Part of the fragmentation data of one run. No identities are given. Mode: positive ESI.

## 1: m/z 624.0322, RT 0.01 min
(477.987, 5)
(540.004, 10)
(558.013, 4)
(622.029, 100)

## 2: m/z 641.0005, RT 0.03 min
(455.993, 13)
(517.984, 23)
(538.007, 12)
(582.020, 20)
(583.017, 12)
(596.125, 13)
(597.944, 12)
(602.020, 100)
(603.015, 18)
(604.024, 15)

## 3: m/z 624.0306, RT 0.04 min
(477.988, 4)
(540.004, 13)
(558.014, 3)
(622.029, 100)

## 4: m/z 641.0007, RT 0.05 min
(125.995, 21)
(310.993, 21)
(426.247, 24)
(439.013, 21)
(459.965, 23)
(541.994, 21)
(562.003, 22)
(602.021, 100)
(603.031, 31)
(637.964, 29)

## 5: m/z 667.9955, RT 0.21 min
(393.969, 5)
(405.161, 4)
(431.432, 5)
(477.980, 5)
(487.367, 5)
(519.987, 6)
(539.997, 14)
(622.028, 100)
(623.025, 14)
(623.432, 5)

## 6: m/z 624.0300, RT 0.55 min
(475.993, 3)
(477.988, 6)
(540.005, 14)
(558.014, 5)
(622.028, 100)

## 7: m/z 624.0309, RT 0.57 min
(393.969, 4)
(477.989, 6)
(540.005, 13)
(558.014, 4)
(622.029, 100)

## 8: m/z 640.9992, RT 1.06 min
(220.934, 14)
(278.867, 15)
(278.966, 17)
(290.008, 15)
(310.933, 14)
(371.960, 15)
(380.984, 16)
(454.001, 19)
(602.019, 100)
(603.015, 36)

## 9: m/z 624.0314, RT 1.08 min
(393.968, 3)
(477.988, 5)
(540.004, 11)
(558.016, 4)
(622.028, 100)

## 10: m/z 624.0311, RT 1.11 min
(393.969, 3)
(455.986, 3)
(477.989, 5)
(540.004, 11)
(558.014, 4)
(622.028, 100)

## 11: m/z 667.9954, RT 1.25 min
(152.056, 7)
(192.074, 7)
(351.966, 6)
(357.946, 7)
(453.763, 6)
(455.986, 6)
(540.003, 8)
(622.025, 100)
(623.035, 26)
(624.035, 11)

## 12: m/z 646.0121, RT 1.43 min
(143.080, 8)
(208.879, 8)
(307.228, 9)
(430.795, 8)
(435.505, 9)
(471.194, 9)
(593.654, 10)
(622.042, 15)
(644.008, 100)
(646.017, 9)

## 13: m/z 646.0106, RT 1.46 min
(306.039, 10)
(386.015, 10)
(410.058, 9)
(431.167, 11)
(436.855, 9)
(579.818, 10)
(587.400, 9)
(602.014, 8)
(605.755, 9)
(644.004, 100)

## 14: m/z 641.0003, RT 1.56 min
(137.069, 18)
(164.960, 21)
(253.939, 18)
(393.976, 26)
(518.000, 20)
(537.997, 23)
(582.020, 23)
(602.019, 100)
(603.026, 33)
(619.970, 27)

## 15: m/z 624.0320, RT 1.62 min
(477.989, 5)
(540.005, 12)
(558.014, 3)
(622.029, 100)

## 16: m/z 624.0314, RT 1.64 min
(477.988, 4)
(540.005, 12)
(558.014, 4)
(622.028, 100)

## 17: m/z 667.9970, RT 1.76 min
(443.868, 6)
(477.990, 12)
(516.512, 6)
(540.003, 9)
(577.310, 7)
(582.001, 9)
(622.027, 100)
(623.031, 30)
(624.035, 9)
(642.005, 7)

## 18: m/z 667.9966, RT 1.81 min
(221.093, 6)
(373.866, 6)
(455.996, 9)
(457.412, 6)
(475.986, 6)
(539.995, 11)
(602.027, 8)
(622.025, 100)
(623.031, 13)
(659.009, 6)

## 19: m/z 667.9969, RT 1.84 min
(436.943, 6)
(458.980, 5)
(477.977, 6)
(540.007, 21)
(599.682, 9)
(601.999, 6)
(621.834, 5)
(622.027, 100)
(623.030, 14)
(624.028, 6)

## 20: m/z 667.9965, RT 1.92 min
(355.101, 8)
(393.966, 7)
(477.980, 11)
(539.994, 10)
(565.645, 9)
(602.006, 21)
(611.397, 8)
(622.028, 100)
(623.028, 28)
(624.036, 8)

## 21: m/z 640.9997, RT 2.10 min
(393.954, 18)
(399.878, 18)
(522.022, 21)
(540.010, 38)
(582.022, 38)
(599.958, 23)
(602.017, 100)
(603.017, 34)
(604.135, 21)
(619.963, 21)

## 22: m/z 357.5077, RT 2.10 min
(117.030, 11)
(119.002, 10)
(135.039, 14)
(145.026, 34)
(163.038, 100)
(195.869, 9)
(255.954, 8)
(273.061, 8)
(337.200, 9)
(355.273, 15)

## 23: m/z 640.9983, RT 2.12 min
(82.996, 14)
(306.057, 13)
(317.988, 13)
(325.890, 13)
(377.098, 14)
(446.905, 14)
(459.889, 13)
(582.005, 40)
(602.022, 100)
(622.002, 14)

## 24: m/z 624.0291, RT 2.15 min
(477.987, 5)
(540.004, 12)
(558.013, 4)
(622.028, 100)

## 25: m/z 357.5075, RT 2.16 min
(129.117, 9)
(135.043, 36)
(136.046, 10)
(145.028, 16)
(163.037, 100)
(163.066, 9)
(164.042, 11)
(241.968, 10)
(290.922, 12)
(295.195, 12)

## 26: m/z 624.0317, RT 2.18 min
(477.987, 4)
(540.004, 11)
(558.015, 5)
(622.028, 100)

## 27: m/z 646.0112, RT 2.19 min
(144.883, 11)
(161.027, 13)
(303.833, 13)
(366.944, 29)
(412.007, 14)
(491.233, 10)
(622.015, 11)
(643.903, 10)
(644.006, 100)
(644.342, 13)

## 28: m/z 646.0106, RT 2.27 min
(224.092, 9)
(266.043, 15)
(270.145, 10)
(299.136, 11)
(335.962, 10)
(398.423, 9)
(453.522, 10)
(471.333, 9)
(498.875, 11)
(644.005, 100)

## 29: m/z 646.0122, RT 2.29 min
(136.065, 8)
(169.096, 8)
(266.042, 9)
(485.528, 8)
(485.975, 8)
(522.172, 8)
(561.987, 8)
(585.386, 8)
(602.017, 15)
(644.009, 100)

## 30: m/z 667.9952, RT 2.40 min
(129.099, 10)
(144.132, 8)
(194.967, 7)
(356.964, 8)
(456.004, 10)
(540.003, 21)
(622.024, 100)
(623.030, 34)
(640.004, 9)
(646.627, 7)

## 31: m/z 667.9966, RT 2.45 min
(186.962, 7)
(227.102, 7)
(393.970, 7)
(540.004, 24)
(558.015, 8)
(602.034, 7)
(622.027, 100)
(623.029, 22)
(624.033, 8)
(624.114, 8)

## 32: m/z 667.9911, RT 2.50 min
(120.059, 6)
(321.982, 7)
(384.184, 12)
(402.848, 7)
(519.995, 10)
(562.992, 7)
(586.788, 10)
(618.691, 7)
(622.027, 100)
(623.023, 12)

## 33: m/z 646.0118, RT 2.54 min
(130.048, 26)
(172.106, 11)
(221.024, 10)
(427.991, 10)
(438.759, 11)
(491.374, 10)
(497.707, 11)
(528.764, 11)
(548.160, 12)
(644.006, 100)

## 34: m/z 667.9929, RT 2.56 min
(335.663, 8)
(393.968, 9)
(520.022, 11)
(540.006, 14)
(556.129, 7)
(573.849, 7)
(602.073, 10)
(622.025, 100)
(622.251, 7)
(623.029, 13)

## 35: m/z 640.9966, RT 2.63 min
(240.886, 13)
(265.936, 13)
(458.366, 14)
(495.543, 18)
(517.992, 14)
(563.224, 16)
(602.021, 100)
(603.019, 26)
(619.969, 13)
(622.029, 18)

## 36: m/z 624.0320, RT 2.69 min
(477.987, 4)
(540.004, 11)
(558.017, 4)
(622.028, 100)

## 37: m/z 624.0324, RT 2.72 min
(477.988, 4)
(540.004, 10)
(558.015, 4)
(622.028, 100)

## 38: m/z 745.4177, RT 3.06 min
(253.161, 33)
(324.240, 13)
(399.231, 13)
(565.176, 12)
(582.972, 14)
(594.819, 18)
(617.373, 13)
(622.019, 27)
(727.417, 15)
(745.418, 100)

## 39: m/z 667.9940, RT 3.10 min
(226.117, 8)
(256.062, 9)
(306.130, 8)
(469.102, 8)
(508.743, 9)
(540.008, 13)
(622.026, 100)
(623.025, 18)
(623.039, 11)
(639.220, 10)

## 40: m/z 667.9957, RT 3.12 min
(256.094, 11)
(395.955, 12)
(475.994, 13)
(540.022, 13)
(551.707, 12)
(602.034, 16)
(622.029, 100)
(622.146, 12)
(623.032, 12)
(629.361, 11)

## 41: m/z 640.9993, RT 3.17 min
(62.970, 12)
(195.087, 13)
(355.210, 13)
(373.972, 12)
(542.011, 13)
(582.004, 18)
(597.939, 12)
(602.014, 100)
(603.019, 20)
(637.970, 13)

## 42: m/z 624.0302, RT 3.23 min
(477.988, 4)
(540.005, 12)
(558.014, 4)
(622.028, 100)

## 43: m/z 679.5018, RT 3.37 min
(152.056, 13)
(254.142, 13)
(255.111, 14)
(424.400, 14)
(447.329, 14)
(449.732, 17)
(580.638, 14)
(602.014, 14)
(606.260, 14)
(622.023, 100)

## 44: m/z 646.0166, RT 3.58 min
(151.059, 12)
(275.088, 14)
(325.144, 16)
(326.656, 12)
(330.654, 13)
(430.180, 12)
(442.238, 13)
(462.522, 12)
(572.286, 19)
(644.011, 100)

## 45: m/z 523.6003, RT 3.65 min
(129.102, 100)
(151.074, 37)
(158.094, 84)
(203.119, 45)
(235.119, 51)
(357.133, 35)
(362.664, 41)
(397.149, 39)
(427.143, 40)
(470.254, 36)

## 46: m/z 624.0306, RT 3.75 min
(477.988, 5)
(540.005, 12)
(558.015, 4)
(622.028, 100)

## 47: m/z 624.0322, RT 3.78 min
(393.969, 3)
(475.992, 3)
(477.988, 5)
(540.005, 12)
(558.015, 4)
(622.029, 100)

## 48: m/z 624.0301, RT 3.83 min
(477.990, 4)
(540.004, 11)
(558.015, 4)
(622.028, 100)

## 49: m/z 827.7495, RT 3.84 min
(129.101, 100)
(183.149, 20)
(213.085, 25)
(216.135, 20)
(217.080, 21)
(226.118, 34)
(240.135, 35)
(244.126, 33)
(313.187, 21)
(544.204, 20)

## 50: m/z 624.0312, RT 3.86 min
(477.988, 5)
(540.004, 11)
(558.015, 4)
(622.029, 100)

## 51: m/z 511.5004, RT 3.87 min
(110.069, 23)
(129.102, 25)
(157.132, 30)
(159.091, 100)
(173.093, 27)
(175.120, 34)
(270.129, 24)
(304.161, 36)
(417.243, 23)
(488.278, 67)

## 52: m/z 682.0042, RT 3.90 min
(110.073, 19)
(129.101, 27)
(159.090, 52)
(160.094, 19)
(420.729, 19)
(522.304, 18)
(540.008, 23)
(622.025, 100)
(623.037, 27)
(682.010, 19)

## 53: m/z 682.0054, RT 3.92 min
(110.073, 11)
(129.104, 16)
(159.089, 28)
(209.105, 15)
(258.122, 9)
(315.152, 11)
(488.265, 14)
(489.294, 11)
(622.024, 100)
(623.040, 12)

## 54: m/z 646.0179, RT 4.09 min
(110.070, 17)
(111.084, 13)
(136.075, 14)
(206.139, 11)
(213.158, 11)
(230.106, 11)
(324.143, 14)
(338.652, 11)
(453.221, 11)
(644.005, 100)

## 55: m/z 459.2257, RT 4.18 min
(110.071, 100)
(120.081, 56)
(136.075, 79)
(147.112, 17)
(166.059, 20)
(174.092, 26)
(212.116, 18)
(235.116, 49)
(237.122, 55)
(400.164, 25)

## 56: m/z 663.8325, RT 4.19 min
(158.099, 40)
(169.092, 21)
(203.121, 87)
(227.064, 25)
(229.154, 100)
(355.146, 21)
(436.224, 21)
(539.998, 23)
(602.017, 52)
(622.027, 94)

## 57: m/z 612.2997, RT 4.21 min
(110.070, 28)
(120.079, 22)
(207.121, 27)
(235.119, 34)
(237.122, 100)
(238.125, 17)
(246.181, 21)
(265.117, 32)
(441.196, 18)
(589.331, 17)

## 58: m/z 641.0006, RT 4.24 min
(110.069, 24)
(199.104, 18)
(379.160, 16)
(415.720, 17)
(490.496, 18)
(546.070, 16)
(582.022, 26)
(599.947, 17)
(602.022, 100)
(641.005, 17)

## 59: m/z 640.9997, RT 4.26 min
(102.055, 22)
(110.069, 22)
(229.123, 19)
(294.185, 24)
(500.001, 18)
(538.012, 29)
(582.005, 32)
(592.888, 17)
(602.015, 100)
(622.035, 25)

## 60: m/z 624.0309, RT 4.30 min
(477.989, 4)
(540.005, 11)
(558.016, 4)
(622.028, 100)

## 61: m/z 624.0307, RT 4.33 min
(477.987, 4)
(540.005, 11)
(558.014, 3)
(622.029, 100)

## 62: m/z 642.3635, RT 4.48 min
(129.099, 67)
(155.083, 47)
(185.164, 39)
(201.120, 46)
(226.116, 97)
(325.186, 62)
(546.295, 75)
(582.009, 39)
(602.023, 100)
(603.010, 39)

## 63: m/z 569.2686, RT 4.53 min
(110.071, 51)
(120.079, 25)
(136.075, 21)
(207.125, 14)
(225.096, 19)
(229.117, 17)
(235.118, 36)
(237.122, 100)
(265.118, 22)
(369.163, 23)

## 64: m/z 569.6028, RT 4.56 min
(110.071, 28)
(120.080, 15)
(136.074, 30)
(166.060, 12)
(192.104, 17)
(195.088, 13)
(235.118, 26)
(237.122, 100)
(238.124, 17)
(282.125, 12)

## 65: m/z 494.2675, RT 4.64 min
(122.072, 10)
(129.100, 16)
(166.087, 10)
(234.099, 12)
(304.107, 10)
(336.692, 10)
(391.123, 10)
(411.248, 10)
(491.263, 18)
(494.267, 100)

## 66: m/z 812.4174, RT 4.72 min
(120.080, 18)
(199.108, 23)
(261.154, 33)
(318.165, 100)
(330.186, 25)
(331.182, 16)
(467.261, 17)
(622.024, 24)
(694.361, 19)
(812.414, 32)

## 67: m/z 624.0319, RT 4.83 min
(477.988, 5)
(540.004, 11)
(558.015, 4)
(622.029, 100)

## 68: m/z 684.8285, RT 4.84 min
(110.071, 15)
(157.130, 15)
(157.159, 13)
(185.127, 14)
(227.102, 18)
(252.100, 17)
(532.858, 13)
(540.006, 12)
(622.026, 100)
(623.030, 29)

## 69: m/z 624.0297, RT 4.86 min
(477.987, 4)
(540.005, 11)
(558.013, 4)
(622.028, 100)

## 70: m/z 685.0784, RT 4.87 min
(110.071, 18)
(120.082, 11)
(156.079, 13)
(195.115, 12)
(268.118, 13)
(285.132, 11)
(540.011, 14)
(622.024, 100)
(622.099, 13)
(623.027, 15)

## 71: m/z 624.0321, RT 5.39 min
(477.988, 4)
(540.004, 11)
(558.016, 5)
(622.028, 100)

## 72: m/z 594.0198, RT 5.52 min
(133.087, 25)
(146.076, 15)
(301.147, 17)
(343.163, 100)
(344.165, 23)
(345.162, 16)
(380.173, 15)
(466.220, 16)
(467.243, 21)
(591.320, 16)

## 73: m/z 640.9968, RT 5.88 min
(113.041, 20)
(151.059, 30)
(166.092, 47)
(188.110, 22)
(205.097, 20)
(301.150, 24)
(486.294, 19)
(518.012, 20)
(602.018, 100)
(622.038, 18)

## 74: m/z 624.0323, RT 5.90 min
(393.970, 3)
(455.987, 3)
(475.993, 3)
(477.988, 5)
(540.006, 15)
(558.015, 5)
(622.028, 100)

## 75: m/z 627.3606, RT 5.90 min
(102.068, 33)
(124.082, 40)
(129.100, 26)
(133.086, 40)
(144.074, 35)
(177.108, 53)
(205.080, 24)
(210.111, 24)
(624.026, 100)
(625.037, 28)

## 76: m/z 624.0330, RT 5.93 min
(475.994, 3)
(477.988, 5)
(540.004, 14)
(558.014, 4)
(622.028, 100)

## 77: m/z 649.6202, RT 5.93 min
(110.070, 28)
(133.085, 100)
(136.077, 34)
(144.079, 41)
(146.094, 23)
(166.088, 36)
(177.111, 34)
(188.104, 21)
(443.214, 18)
(446.257, 26)

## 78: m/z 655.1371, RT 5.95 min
(102.067, 41)
(113.057, 25)
(117.088, 24)
(124.079, 45)
(133.086, 100)
(159.095, 26)
(168.111, 27)
(177.113, 68)
(188.105, 32)
(653.391, 24)

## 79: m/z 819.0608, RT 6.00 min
(110.071, 22)
(120.080, 31)
(171.114, 37)
(199.108, 30)
(300.151, 33)
(318.166, 100)
(337.198, 29)
(365.193, 34)
(366.203, 17)
(436.228, 29)

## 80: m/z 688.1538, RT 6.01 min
(102.067, 51)
(124.080, 47)
(133.086, 100)
(144.075, 25)
(146.092, 39)
(155.094, 21)
(166.090, 36)
(168.107, 32)
(177.113, 56)
(210.120, 28)

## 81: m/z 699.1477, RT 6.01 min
(102.068, 32)
(124.081, 45)
(133.085, 100)
(146.096, 20)
(155.098, 20)
(177.111, 46)
(188.102, 22)
(210.111, 19)
(221.135, 16)
(699.144, 44)

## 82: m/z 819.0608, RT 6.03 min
(110.072, 37)
(120.080, 45)
(171.113, 29)
(199.107, 70)
(221.115, 23)
(282.145, 20)
(300.152, 25)
(318.165, 100)
(408.234, 20)
(436.226, 23)

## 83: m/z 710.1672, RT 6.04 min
(102.067, 68)
(124.078, 59)
(133.086, 100)
(134.089, 25)
(144.080, 36)
(146.093, 43)
(166.091, 36)
(177.111, 89)
(188.101, 25)
(210.120, 27)

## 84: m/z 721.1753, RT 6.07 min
(102.067, 29)
(124.078, 40)
(133.087, 100)
(144.077, 22)
(146.093, 24)
(166.089, 30)
(177.110, 65)
(190.119, 21)
(221.113, 20)
(221.139, 20)

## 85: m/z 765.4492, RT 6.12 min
(102.066, 30)
(124.081, 50)
(129.104, 25)
(131.058, 28)
(133.086, 100)
(144.076, 42)
(146.090, 53)
(166.089, 34)
(177.111, 57)
(210.114, 34)

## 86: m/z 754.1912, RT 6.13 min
(102.067, 37)
(124.079, 63)
(133.086, 100)
(144.074, 36)
(146.090, 33)
(166.091, 33)
(175.090, 33)
(177.111, 55)
(221.144, 32)
(243.144, 31)

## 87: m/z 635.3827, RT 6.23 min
(102.066, 36)
(124.081, 67)
(133.085, 92)
(138.032, 28)
(144.075, 56)
(177.112, 100)
(188.102, 44)
(221.136, 38)
(233.071, 32)
(633.557, 31)

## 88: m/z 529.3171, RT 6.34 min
(102.067, 34)
(124.080, 38)
(133.085, 100)
(144.074, 49)
(152.060, 26)
(166.088, 21)
(174.071, 19)
(177.110, 59)
(189.041, 18)
(233.069, 41)

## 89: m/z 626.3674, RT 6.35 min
(102.067, 28)
(124.080, 32)
(133.085, 59)
(144.076, 30)
(146.093, 17)
(166.089, 26)
(177.111, 40)
(188.104, 14)
(623.032, 100)
(624.029, 44)

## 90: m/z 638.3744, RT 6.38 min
(102.067, 53)
(124.079, 57)
(133.086, 100)
(144.077, 48)
(146.092, 39)
(166.089, 23)
(177.112, 83)
(210.114, 21)
(221.138, 25)
(233.069, 22)

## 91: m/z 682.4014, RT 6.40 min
(102.067, 32)
(124.079, 51)
(133.086, 76)
(144.075, 48)
(146.094, 35)
(166.088, 48)
(177.112, 100)
(188.104, 42)
(190.120, 35)
(622.030, 54)

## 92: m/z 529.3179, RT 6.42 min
(102.067, 39)
(124.079, 47)
(133.085, 100)
(137.061, 43)
(146.091, 45)
(166.087, 50)
(174.074, 42)
(177.111, 63)
(196.084, 46)
(221.134, 45)

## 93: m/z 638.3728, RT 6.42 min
(102.066, 57)
(124.082, 40)
(133.086, 100)
(144.077, 58)
(146.092, 59)
(166.088, 52)
(177.112, 68)
(188.103, 38)
(210.116, 31)
(602.018, 56)

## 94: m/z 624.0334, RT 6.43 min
(393.971, 3)
(475.992, 3)
(477.990, 5)
(540.006, 12)
(558.016, 4)
(622.029, 100)

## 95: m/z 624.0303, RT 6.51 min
(393.969, 4)
(455.985, 3)
(477.989, 6)
(540.005, 13)
(558.014, 5)
(622.028, 100)

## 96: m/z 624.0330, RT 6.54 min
(393.970, 3)
(475.991, 4)
(477.986, 6)
(540.005, 11)
(558.015, 4)
(622.029, 100)

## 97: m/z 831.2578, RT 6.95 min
(120.080, 100)
(129.103, 62)
(187.070, 32)
(215.139, 26)
(216.098, 30)
(233.093, 22)
(259.105, 24)
(716.440, 29)
(716.943, 27)
(823.510, 21)

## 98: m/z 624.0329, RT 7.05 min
(393.972, 3)
(477.988, 4)
(540.006, 13)
(558.015, 5)
(622.029, 100)

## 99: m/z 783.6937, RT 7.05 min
(120.079, 38)
(129.102, 100)
(136.072, 31)
(181.100, 44)
(216.096, 52)
(233.098, 31)
(659.914, 36)
(716.435, 64)
(716.942, 35)
(717.434, 37)

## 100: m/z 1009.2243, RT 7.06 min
(120.080, 100)
(129.101, 63)
(259.108, 54)
(356.152, 61)
(716.927, 36)
(717.447, 38)
(772.984, 29)
(823.490, 39)
(823.528, 34)
(889.035, 47)

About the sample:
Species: Homo sapiens
Instrument: maXis
Sample: material: gastrointestinal mucosal biopsy or stool; method: aqueous extract, maXis
Title: Human dataset
